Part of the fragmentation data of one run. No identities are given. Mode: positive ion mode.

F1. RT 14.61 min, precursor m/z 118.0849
```text
118.0841/100%
101.0147/14%
```

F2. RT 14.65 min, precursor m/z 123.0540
```text
123.0541/100%
99.9461/7%
113.9608/5%
80.0474/3%
```

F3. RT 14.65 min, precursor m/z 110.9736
```text
97.0072/100%
98.9737/95%
77.9991/61%
87.0022/58%
86.9883/54%
88.0218/53%
96.0078/49%
88.0047/47%
110.9760/25%
108.8711/19%
```

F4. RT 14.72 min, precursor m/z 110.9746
```text
78.0057/100%
110.9725/82%
87.0016/80%
78.9986/69%
106.0244/55%
97.0087/53%
96.0072/43%
99.0124/43%
87.0639/24%
```

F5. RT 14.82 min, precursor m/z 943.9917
```text
943.9953/100%
671.4070/15%
588.7853/12%
773.3137/11%
549.7394/10%
708.7106/10%
859.7046/10%
712.5921/9%
872.2630/9%
747.2472/9%
731.2572/9%
809.7676/8%
922.0213/8%
622.5796/7%
```

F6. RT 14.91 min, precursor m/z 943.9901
```text
943.9984/100%
693.9644/15%
430.4600/14%
413.8623/12%
562.6954/12%
646.7525/11%
763.8655/11%
809.7711/11%
449.9163/10%
529.6943/10%
832.8465/10%
559.3668/9%
148.0381/9%
764.2587/9%
```

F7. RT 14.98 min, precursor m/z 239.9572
```text
98.9746/100%
177.0084/31%
158.0114/17%
158.9942/17%
155.9747/14%
139.9979/11%
173.9820/10%
195.0164/9%
178.9653/8%
133.1042/8%
105.9454/7%
160.9575/7%
128.9651/7%
133.0831/7%
```

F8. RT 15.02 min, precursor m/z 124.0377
```text
124.0380/100%
80.0494/51%
84.9576/25%
96.0490/13%
113.9616/13%
78.0448/8%
100.0219/8%
122.0565/7%
99.9483/5%
79.0513/5%
104.9442/5%
```

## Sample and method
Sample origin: Mus musculus
Instrument: maXis
Health: autism spectrum disorder model
Data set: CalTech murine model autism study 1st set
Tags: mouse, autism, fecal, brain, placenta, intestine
